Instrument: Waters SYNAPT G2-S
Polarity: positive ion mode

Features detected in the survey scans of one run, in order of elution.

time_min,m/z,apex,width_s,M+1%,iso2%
6.90,343.2051,1.5e2,10,-,-
6.90,186.9549,1.4e2,8,-,-
6.90,240.8859,1.2e2,19,-,-
6.90,156.9632,8.3e1,8,-,-
6.92,609.2886,7.5e2,9,-,-
6.92,236.9378,3.4e2,10,-,-
6.92,921.7026,1.9e2,11,-,-
6.92,137.9632,1.7e2,19,-,-
6.92,199.1795,1.7e2,27,-,-
6.92,626.2573,1.4e2,8,-,-
6.96,145.9283,3.7e2,23,-,-
6.96,174.1281,1.7e2,6,-,-
6.96,124.9563,1.1e2,13,-,-
6.97,244.2618,1.1e3,6,-,-
6.97,115.9633,7.7e2,100,-,-
6.97,183.0952,1.7e2,5,-,-
6.97,191.9304,1.7e2,10,-,-
6.97,273.2198,9.2e1,9,-,-
6.98,856.7337,2.6e2,15,-,-
6.98,301.1584,1.9e2,9,-,-
6.98,529.7706,1.7e2,9,-,-
6.98,319.1892,1.2e2,14,-,-
7.00,903.7377,3.8e2,12,50,-
7.00,381.1765,3.6e2,8,-,-
7.00,878.7318,2.1e2,13,-,-
7.00,241.8808,1.3e2,9,-,-
7.01,365.2014,8.9e2,5,-,-
7.01,325.2104,7.7e2,9,-,-
7.01,229.1395,3.7e2,13,-,-
7.01,260.8849,2.5e2,5,-,-
7.01,144.9806,1.8e2,17,-,-
7.03,196.9112,1.7e2,18,-,-
7.05,221.1504,3.4e2,7,-,-
7.05,287.1611,3.3e2,5,-,-
7.05,269.0976,1.7e2,11,-,-
7.06,71.9292,2.2e2,37,-,-
7.06,110.9598,2.1e2,12,-,-
7.06,285.1313,2.0e2,10,-,-
7.06,219.8958,1.8e2,13,-,-
7.06,97.9612,1.4e2,20,-,-
